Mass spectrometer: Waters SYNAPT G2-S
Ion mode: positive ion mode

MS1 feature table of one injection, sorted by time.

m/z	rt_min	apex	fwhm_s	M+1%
619.5290	10.69	1.0e3	15	-
796.5967	10.69	9.8e2	37	-
741.5321	10.69	8.4e2	25	-
798.5782	10.69	4.7e2	33	-
449.1982	10.69	2.7e2	28	-
664.5829	10.76	1.3e3	20	-
840.5757	10.76	6.1e2	15	74
703.5755	10.76	5.7e2	40	-
774.5199	10.76	5.5e2	40	-
703.5412	10.76	3.7e2	60	-
706.5034	10.76	3.3e2	20	-
610.5391	10.82	1.6e3	17	-
313.2739	10.82	1.5e3	17	-
337.2741	10.82	1.3e3	20	-
576.5049	10.82	8.1e2	20	-
743.5778	10.82	7.4e2	60	-
834.5461	10.82	5.6e2	40	-
786.4928	10.82	5.5e2	45	-
795.5980	10.82	3.8e2	32	-
832.5878	10.90	1.2e3	25	-
679.4700	10.90	7.2e2	25	-
162.1026	10.90	6.4e2	77	-
813.4945	10.90	5.0e2	44	-
215.0901	10.90	4.9e2	116	-
748.5883	10.90	4.7e2	28	-
421.2311	10.90	3.7e2	23	-
332.3313	10.90	3.6e2	28	-
773.6137	10.90	3.4e2	32	-
802.5482	10.96	1.3e3	28	49
743.5655	10.96	1.2e3	23	-
794.6011	10.96	9.2e2	32	62
747.4901	10.96	8.7e2	28	-
303.1062	10.96	4.1e2	69	-
844.5346	11.04	1.2e3	28	-
839.5743	11.04	1.2e3	28	-
842.5293	11.04	9.8e2	20	-
822.5986	11.04	8.8e2	32	-
768.5908	11.04	8.8e2	20	-
750.6723	11.04	8.7e2	56	-
833.5732	11.04	8.3e2	81	-
789.5190	11.04	8.0e2	25	-
810.5267	11.04	7.5e2	53	-
846.5598	11.04	7.4e2	36	-
740.5331	11.04	6.6e2	25	-
799.5180	11.04	6.0e2	28	-
189.1138	11.04	5.9e2	84	-
808.5081	11.04	4.1e2	40	-
763.5153	11.04	4.0e2	33	-
355.2820	11.04	2.8e2	56	-
282.2790	11.04	2.4e2	25	-
769.5896	11.10	8.9e2	40	-
257.1360	11.10	7.9e2	133	-
315.1784	11.10	6.3e2	60	-
704.5835	11.10	5.1e2	25	-
767.5489	11.10	5.1e2	56	-
280.0969	11.10	3.8e2	48	-
289.1265	11.10	3.6e2	36	-
107.0607	11.10	2.9e2	25	-
123.0931	11.16	1.3e3	23	-
794.5384	11.16	1.2e3	40	-
823.5609	11.16	1.1e3	76	-
818.5280	11.16	1.1e3	15	-
826.5023	11.16	9.7e2	25	-
801.6076	11.16	8.9e2	33	-
798.5582	11.16	8.3e2	71	-
849.5946	11.16	7.7e2	20	-
844.5465	11.16	7.7e2	72	-
810.4977	11.16	5.9e2	35	-
804.4844	11.16	5.2e2	36	-
836.5018	11.16	4.7e2	20	-
719.5321	11.16	4.6e2	84	-
825.5651	11.16	4.3e2	28	-
842.5858	11.16	4.3e2	48	-
687.5511	11.16	3.6e2	41	-
816.5352	11.23	1.1e3	28	-
185.1151	11.23	1.0e3	60	-
774.5641	11.23	9.6e2	40	-
457.2702	11.23	7.5e2	16	-
750.6778	11.23	6.9e2	28	-
837.5470	11.23	6.7e2	25	-
707.4868	11.23	6.7e2	21	-
742.5222	11.23	6.6e2	53	-
798.5717	11.23	4.7e2	40	-
840.5453	11.23	4.6e2	28	-
789.5463	11.23	4.6e2	28	-
683.4965	11.29	1.5e3	20	-
774.5538	11.29	9.4e2	56	-
837.5205	11.29	7.3e2	49	69
824.5795	11.29	7.0e2	73	-
261.1296	11.29	5.0e2	49	-
177.1141	11.29	4.5e2	88	-
810.5378	11.29	4.2e2	68	-
740.5227	11.37	9.1e2	36	-
271.1883	11.37	4.9e2	101	-
807.5003	11.37	4.6e2	53	-
179.0641	11.43	1.6e3	146	-
657.4823	11.43	1.5e3	20	-
628.5295	11.43	1.3e3	16	-
717.5100	11.43	9.4e2	52	38
520.3546	11.43	6.4e2	69	-
754.4736	11.43	6.3e2	69	-
165.1135	11.43	5.9e2	113	-
599.5011	11.43	3.9e2	84	-
841.6581	11.43	3.8e2	36	-
167.1187	11.43	3.8e2	28	-
627.5377	11.51	1.3e3	28	-
838.6317	11.51	1.1e3	48	-
273.0943	11.51	9.2e2	80	-
822.5381	11.51	8.1e2	25	-
720.5820	11.51	8.0e2	36	-
831.5855	11.51	6.7e2	20	-
772.6144	11.51	6.6e2	104	-
770.5473	11.51	5.8e2	28	-
786.5091	11.51	5.1e2	48	-
760.4797	11.51	4.5e2	49	-
813.5096	11.51	4.5e2	20	-
354.2843	11.51	4.2e2	84	-
775.5659	11.51	4.1e2	73	-
368.4240	11.51	4.1e2	73	-
139.0871	11.51	3.3e2	84	-
297.2396	11.51	3.0e2	65	-
743.5284	11.57	1.4e3	20	-
123.0920	11.57	1.1e3	190	-
138.1030	11.57	1.1e3	52	-
816.4928	11.57	1.0e3	16	-
163.0979	11.57	8.4e2	93	-
816.5508	11.57	8.2e2	20	-
845.5422	11.57	8.1e2	60	-
838.5676	11.57	7.8e2	28	-
643.4160	11.57	7.3e2	53	-
844.5567	11.57	6.6e2	48	-
333.0939	11.57	5.3e2	121	-
825.5470	11.57	4.3e2	25	-
800.6281	11.57	4.1e2	56	-
847.5556	11.57	3.7e2	25	-
218.1088	11.57	3.7e2	48	-
373.2202	11.57	2.4e2	36	-
746.6074	11.62	1.5e3	88	47
152.1184	11.62	5.5e2	129	-
785.5998	11.62	4.3e2	32	-
755.4807	11.62	3.4e2	52	-
107.0607	11.62	2.8e2	35	-
560.5015	11.70	1.2e3	16	-
541.4588	11.70	1.1e3	20	-
746.5624	11.70	9.7e2	35	-
813.5576	11.70	5.2e2	48	-
301.1614	11.70	5.1e2	158	-
282.2781	11.70	4.2e2	33	-
231.1234	11.70	3.3e2	36	-
820.5519	11.76	7.6e2	36	-
666.4890	11.76	5.7e2	28	-
150.1276	11.76	5.0e2	93	-
770.5707	11.76	4.6e2	28	-
839.6438	11.76	4.2e2	25	-
192.1385	11.76	3.6e2	89	-
789.5159	11.76	3.4e2	25	-
689.5100	11.84	1.5e3	25	-
333.1498	11.84	2.9e2	28	-
776.5220	11.90	1.3e3	53	44
773.5838	11.90	6.7e2	73	-
213.1462	11.90	6.7e2	141	-
705.4890	11.90	6.0e2	45	-
767.4606	11.90	6.0e2	52	-
799.5684	11.90	4.8e2	69	-
290.0746	11.90	3.9e2	60	-
712.5969	11.90	3.3e2	36	-
747.5560	11.90	3.3e2	45	-
809.4445	11.90	2.9e2	36	-
766.5389	11.98	1.3e3	20	-
774.5608	11.98	8.5e2	45	-
812.5043	11.98	7.7e2	33	-
151.1239	11.98	5.0e2	96	-
739.5034	11.98	4.8e2	133	-
797.5181	11.98	3.6e2	20	-
843.5666	11.98	3.5e2	68	-
756.5381	11.98	3.5e2	48	-
193.1328	11.98	2.7e2	101	-
836.6161	12.04	1.4e3	20	42
317.1209	12.04	1.3e3	113	-
742.5668	12.04	7.1e2	33	-
754.5475	12.04	7.1e2	15	-
772.5901	12.04	7.1e2	64	-
280.0975	12.04	5.2e2	68	-
796.5685	12.04	4.9e2	28	-
233.0784	12.04	4.7e2	113	-
187.0945	12.04	4.5e2	68	-
421.2314	12.04	3.7e2	43	-
839.5304	12.04	3.7e2	56	-
311.2541	12.04	3.6e2	53	-
747.5641	12.04	3.0e2	48	-
164.1437	12.04	2.3e2	25	-
838.6270	12.09	1.2e3	73	57
774.5890	12.09	1.1e3	36	-
213.1101	12.09	7.0e2	166	-
746.5725	12.09	6.3e2	45	-
842.5900	12.09	5.8e2	28	-
811.5086	12.09	3.8e2	32	-
745.5546	12.09	3.3e2	32	-
230.2482	12.09	2.7e2	48	-
271.1513	12.17	7.2e2	93	-
720.5750	12.17	6.9e2	28	-
842.5687	12.17	5.6e2	45	-
201.0733	12.17	4.8e2	158	-
773.5063	12.17	4.5e2	35	-
136.0875	12.17	4.4e2	97	-
176.1183	12.17	4.3e2	141	-
691.4906	12.17	3.7e2	25	-
821.5591	12.17	3.5e2	36	-
163.1238	12.17	3.5e2	48	-
784.4929	12.17	3.5e2	36	-
773.6232	12.17	3.4e2	45	-
813.6128	12.23	9.7e2	56	-
834.5794	12.23	9.2e2	36	-
815.5235	12.23	8.1e2	45	-
365.1352	12.23	7.1e2	121	-
335.1237	12.23	5.6e2	120	-
793.4872	12.23	5.1e2	36	-
149.0822	12.23	5.0e2	145	-
837.5131	12.23	4.5e2	23	67
175.1330	12.23	4.2e2	65	-
331.2087	12.23	3.9e2	80	-
135.0927	12.23	3.1e2	71	-
301.1413	12.23	2.5e2	28	-
840.5390	12.31	1.0e3	36	-
150.1029	12.31	7.5e2	60	-
130.0653	12.31	6.2e2	161	-
689.4705	12.31	5.8e2	28	-
819.5960	12.31	5.7e2	23	-
173.0791	12.37	1.3e3	33	-
836.6025	12.37	1.2e3	36	-
840.5553	12.37	1.2e3	48	-
144.0813	12.37	5.4e2	117	-
786.4989	12.37	5.0e2	68	-
165.1394	12.37	4.5e2	137	-
742.5742	12.37	4.3e2	32	-
775.5793	12.37	3.5e2	25	-
800.5850	12.37	2.9e2	33	-
809.5840	12.45	1.2e3	28	-
789.5238	12.45	8.0e2	40	-
830.4960	12.45	7.1e2	65	-
230.1427	12.45	6.4e2	124	-
147.0918	12.45	5.5e2	35	-
825.5753	12.45	5.3e2	65	-
780.5002	12.45	4.3e2	78	-
243.1203	12.45	4.3e2	33	-
652.5366	12.45	3.8e2	53	-
337.2347	12.45	3.5e2	45	-
271.1485	12.45	3.5e2	32	-
218.1069	12.45	2.9e2	40	-
289.1254	12.45	2.9e2	45	-
695.6146	12.50	1.1e3	36	-
827.5285	12.50	1.0e3	28	-
711.5430	12.50	7.1e2	43	-
699.5634	12.50	5.3e2	28	-
747.4949	12.50	4.0e2	32	-
262.1790	12.50	2.8e2	52	-
722.5972	12.50	2.5e2	32	-
694.6112	12.56	1.5e3	25	-
125.1075	12.56	1.3e3	187	-
817.6016	12.56	1.2e3	28	74
137.1078	12.56	9.2e2	93	-
111.0921	12.56	9.2e2	161	-
632.6293	12.56	5.5e2	20	-
785.5947	12.56	5.0e2	40	-
800.5724	12.56	4.8e2	93	-
782.5090	12.56	4.2e2	15	-
236.1674	12.56	4.0e2	76	-
838.5329	12.56	3.9e2	52	-
846.7470	12.56	3.1e2	36	-
776.5354	12.56	2.2e2	16	-
840.6838	12.64	1.5e3	25	-
841.6817	12.64	1.4e3	15	-
743.4633	12.64	1.0e3	20	40
812.6551	12.64	6.9e2	20	-
826.5861	12.64	6.9e2	40	32
743.5475	12.64	6.6e2	36	-
824.5405	12.64	5.6e2	20	-
837.6106	12.64	5.5e2	96	-
695.5679	12.64	3.9e2	32	-
818.0526	12.64	2.5e2	40	-
821.5422	12.70	8.5e2	40	-
752.5126	12.70	8.2e2	48	-
836.5823	12.70	5.8e2	21	-
795.6264	12.70	4.3e2	20	-
766.5204	12.70	3.7e2	28	-
805.0503	12.70	3.5e2	32	-
833.5250	12.70	3.5e2	43	-
817.5676	12.78	7.6e2	40	-
759.5809	12.78	4.9e2	40	-
806.6302	12.78	3.9e2	36	-
731.5388	12.84	1.5e3	33	23
822.5411	12.84	8.1e2	48	-
842.5563	12.84	6.6e2	25	-
819.0606	12.84	6.5e2	33	-
806.6457	12.84	5.1e2	17	-
809.5003	12.84	4.2e2	28	-
809.0864	12.84	3.8e2	17	-
808.2289	12.84	3.0e2	20	-
806.8770	12.84	2.2e2	15	-
829.0644	12.92	8.8e2	23	-
830.0482	12.92	8.4e2	12	-
790.6097	12.92	5.1e2	45	-
774.5486	12.92	4.4e2	35	-
811.4616	12.92	4.4e2	15	-
808.1790	12.92	4.0e2	16	-
808.0219	12.92	3.9e2	32	-
826.5713	12.98	1.5e3	41	-
721.5962	12.98	4.0e2	28	-
832.5048	12.98	2.9e2	20	-
808.0926	13.03	2.9e2	25	-
807.6533	13.03	2.5e2	20	-
786.4450	13.11	7.4e2	28	-
818.0651	13.11	6.4e2	41	-
102.1280	13.17	1.6e3	17	-
177.1146	13.17	3.5e2	20	-
165.1135	13.25	1.4e3	17	-
361.1468	13.25	7.8e2	20	-
836.5971	13.25	7.2e2	28	-
271.1519	13.25	5.4e2	40	-
301.1622	13.25	3.8e2	28	-
273.1667	13.31	1.6e3	13	-
375.2131	13.31	1.5e3	13	-
125.0831	13.31	1.5e3	28	-
173.0787	13.31	1.3e3	43	-
194.1178	13.31	1.1e3	41	-
317.1202	13.31	1.1e3	17	-
158.0963	13.31	1.1e3	17	-
185.1146	13.31	9.8e2	13	-
365.1356	13.31	8.7e2	13	-
763.5891	13.39	1.3e3	58	-
369.3507	13.39	1.0e3	33	-
771.5747	13.52	1.5e3	38	-
747.4774	13.52	9.6e2	34	-
131.9742	13.66	5.3e2	17	-
197.9174	13.74	1.4e3	13	-
197.8941	13.74	1.3e3	25	-
273.8552	13.74	1.2e3	13	-
239.8890	13.74	1.0e3	17	-
211.8941	13.74	9.6e2	20	-
229.8596	13.74	6.8e2	37	-
330.8141	13.74	6.4e2	28	-
225.9107	13.74	6.0e2	25	-
234.9435	13.80	6.4e2	36	-
104.0089	13.80	4.9e2	41	-
408.7876	13.88	1.1e3	40	-
149.9554	13.88	8.2e2	48	-
270.9133	13.88	7.3e2	25	-
392.8161	13.88	6.5e2	15	-
219.8613	13.88	2.9e2	40	-
181.9877	13.88	2.6e2	20	-
173.8698	13.94	1.4e3	41	-
412.7634	13.94	8.8e2	53	-
128.9514	13.94	6.2e2	33	-
329.8081	13.94	6.2e2	33	-
182.9323	13.94	6.1e2	36	-
187.4054	13.94	5.5e2	33	-
334.8206	13.94	4.2e2	35	-
309.8525	13.94	3.6e2	48	-
334.7872	13.94	3.4e2	32	-
279.8462	13.94	3.3e2	20	-
171.4197	14.00	1.1e3	20	-
260.8628	14.00	1.0e3	43	-
145.9300	14.00	6.9e2	33	-
185.8934	14.00	6.8e2	43	-
323.8324	14.00	6.2e2	41	-
363.7906	14.00	6.1e2	40	-
262.3587	14.00	5.4e2	28	-
280.8662	14.00	4.8e2	28	-
215.9045	14.00	4.4e2	20	-
202.8936	14.00	4.1e2	28	-
189.8650	14.00	4.0e2	28	-
301.8867	14.00	3.0e2	23	-
333.8234	14.00	3.0e2	35	-
189.9359	14.00	2.8e2	36	-
136.4625	14.08	9.2e2	36	-
226.3954	14.08	8.8e2	32	-
278.3423	14.08	8.6e2	32	-
259.8663	14.08	6.0e2	32	-
180.4251	14.08	5.6e2	20	-
228.8859	14.08	5.2e2	16	-
151.9455	14.08	5.2e2	33	-
232.8669	14.08	5.0e2	56	-
239.8558	14.08	4.9e2	43	-
251.9081	14.08	4.3e2	28	-
370.8362	14.08	4.1e2	28	-
220.9258	14.08	4.0e2	25	-
135.9453	14.08	4.0e2	32	-
297.8753	14.08	4.0e2	35	-
252.8738	14.08	3.5e2	48	-
249.3958	14.08	3.4e2	32	-
122.9681	14.08	3.2e2	28	-
197.9293	14.08	2.2e2	28	-
264.8595	14.08	2.2e2	36	-
453.7844	14.13	1.3e3	53	-
210.9408	14.13	1.0e3	16	-
194.9506	14.13	6.4e2	32	-
196.4100	14.13	5.5e2	40	-
178.9093	14.13	5.2e2	52	-
355.8046	14.13	4.8e2	32	-
177.9227	14.13	4.5e2	28	-
